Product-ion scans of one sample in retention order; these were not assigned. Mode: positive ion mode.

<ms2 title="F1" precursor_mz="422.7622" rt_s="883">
<mz>369.2027 368.2016 367.1943 345.2070 343.1884 337.2020 184.0745 163.0147 124.9999 86.0963</mz>
<intensity>9 20 100 18 11 15 17 20 18 26</intensity>
</ms2>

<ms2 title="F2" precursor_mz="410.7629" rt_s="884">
<mz>410.7626 371.2679 361.2087 344.1984 343.1960 337.2095 184.0725 163.0168 124.9995 86.0972</mz>
<intensity>46 13 48 36 100 10 10 15 13 14</intensity>
</ms2>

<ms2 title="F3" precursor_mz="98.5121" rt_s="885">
<mz>97.0112 96.0308 96.0089 89.0005 88.0251 88.0027 87.0042 81.9580 78.9989 77.9984</mz>
<intensity>25 6 59 5 7 15 100 5 7 28</intensity>
</ms2>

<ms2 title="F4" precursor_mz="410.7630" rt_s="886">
<mz>410.7603 362.2129 361.2059 355.1895 344.1988 343.1954 337.2090 319.1887 184.0708 124.0879</mz>
<intensity>18 7 43 10 22 100 9 9 7 11</intensity>
</ms2>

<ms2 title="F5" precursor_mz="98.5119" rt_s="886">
<mz>97.0101 96.0087 93.0024 87.0040 86.0050 77.9989</mz>
<intensity>18 69 5 100 8 15</intensity>
</ms2>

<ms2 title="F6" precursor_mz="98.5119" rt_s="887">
<mz>97.0103 96.0094 95.0097 88.0033 87.0035 77.9985</mz>
<intensity>12 69 3 7 100 16</intensity>
</ms2>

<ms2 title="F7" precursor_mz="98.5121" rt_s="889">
<mz>97.0084 96.0352 96.0094 90.9479 88.0230 88.0046 87.0036 86.0061 82.9963 77.9986</mz>
<intensity>9 4 72 4 3 6 100 5 10 14</intensity>
</ms2>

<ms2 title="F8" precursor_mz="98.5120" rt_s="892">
<mz>97.0103 96.0089 90.9480 88.0037 87.0037 86.0069 82.9955 77.9994 77.0032</mz>
<intensity>4 66 4 4 100 10 8 21 5</intensity>
</ms2>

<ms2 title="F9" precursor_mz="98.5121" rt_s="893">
<mz>96.0093 88.0049 87.0040 86.0066 82.9959 77.9984</mz>
<intensity>58 4 100 4 3 11</intensity>
</ms2>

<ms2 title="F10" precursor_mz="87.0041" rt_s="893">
<mz>87.0063 84.0149 81.9979 77.9989 77.9571 77.0014</mz>
<intensity>96 23 19 39 26 100</intensity>
</ms2>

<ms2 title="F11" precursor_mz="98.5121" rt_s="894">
<mz>97.0099 96.0094 95.0118 87.0042 86.0060 82.9970 77.9988</mz>
<intensity>7 66 4 100 4 7 8</intensity>
</ms2>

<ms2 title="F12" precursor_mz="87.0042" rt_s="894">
<mz>87.0048 81.9984 77.9996 77.0022</mz>
<intensity>100 15 26 23</intensity>
</ms2>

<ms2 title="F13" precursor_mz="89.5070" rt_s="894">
<mz>87.0042 86.0065 82.9964 77.9990</mz>
<intensity>100 5 5 18</intensity>
</ms2>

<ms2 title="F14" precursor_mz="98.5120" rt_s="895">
<mz>97.0093 96.0094 88.0044 87.0040 86.0065 77.9989</mz>
<intensity>4 55 6 100 4 11</intensity>
</ms2>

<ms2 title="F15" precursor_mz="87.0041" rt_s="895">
<mz>87.0045 85.1072 77.0005</mz>
<intensity>100 5 22</intensity>
</ms2>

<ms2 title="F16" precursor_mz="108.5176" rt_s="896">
<mz>105.0147 99.0135 96.0091 95.0117 87.0041 86.0066 82.9967 77.9980</mz>
<intensity>5 4 44 4 100 6 6 21</intensity>
</ms2>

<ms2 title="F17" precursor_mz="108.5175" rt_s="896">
<mz>105.0155 99.9474 99.0130 98.0152 96.0093 95.0116 87.0039 82.9961 77.9989</mz>
<intensity>6 4 6 6 45 3 100 5 24</intensity>
</ms2>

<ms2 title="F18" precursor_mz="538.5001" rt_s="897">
<mz>507.4977 499.0821 498.7209 498.4984 493.1333 489.7864 480.4666 426.8022 278.9047 95.0092</mz>
<intensity>100 33 28 93 26 40 24 36 24 29</intensity>
</ms2>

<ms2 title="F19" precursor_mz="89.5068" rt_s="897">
<mz>87.0041 86.0064 82.9971 77.9990</mz>
<intensity>100 4 5 18</intensity>
</ms2>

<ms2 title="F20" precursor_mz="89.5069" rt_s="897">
<mz>88.0036 87.0039 86.0058 82.9967 81.9378 79.0188 79.0009 77.9991</mz>
<intensity>7 100 6 10 14 5 4 31</intensity>
</ms2>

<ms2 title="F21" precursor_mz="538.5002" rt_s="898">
<mz>519.0063 510.5005 509.9988 493.4890 484.1395 482.2487 471.7980 453.7856 385.7836 318.7939</mz>
<intensity>100 27 71 31 25 31 25 49 23 42</intensity>
</ms2>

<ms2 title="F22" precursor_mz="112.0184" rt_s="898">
<mz>99.9479 99.0130 97.0099 96.0093 90.9485 88.0044 87.0040 82.9970 81.9378 77.9991</mz>
<intensity>10 15 18 30 6 15 100 6 10 27</intensity>
</ms2>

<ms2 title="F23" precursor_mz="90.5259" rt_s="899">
<mz>89.0037 88.0050 87.0044 86.9674 86.0064 82.9969 81.9392 79.9958 77.9988 77.0010</mz>
<intensity>5 15 100 4 4 14 25 4 33 4</intensity>
</ms2>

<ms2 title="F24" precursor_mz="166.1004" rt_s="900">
<mz>163.9369 153.9509 150.0698 148.0834 131.9736 122.9677 122.0179 105.0542 84.9597 83.9291</mz>
<intensity>13 14 8 9 8 8 8 8 100 13</intensity>
</ms2>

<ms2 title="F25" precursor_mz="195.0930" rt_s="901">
<mz>193.1131 192.9779 172.9781 164.9813 162.9016 154.9936 152.9749 151.0887 133.0282 108.9607</mz>
<intensity>59 100 55 36 35 43 39 37 57 36</intensity>
</ms2>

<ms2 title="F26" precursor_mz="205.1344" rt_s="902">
<mz>186.9617 176.9899 163.9441 158.9592 145.9321 144.9957 141.9602 128.9535 118.9445 105.9383</mz>
<intensity>32 42 100 26 27 29 44 49 41 27</intensity>
</ms2>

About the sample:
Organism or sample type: Homo sapiens
Acquired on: maXis 4G
Preparation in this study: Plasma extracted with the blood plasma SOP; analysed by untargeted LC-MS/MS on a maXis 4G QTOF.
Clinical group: healthy
Material: blood plasma
Data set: Nobel twin study blood plasma
MassIVE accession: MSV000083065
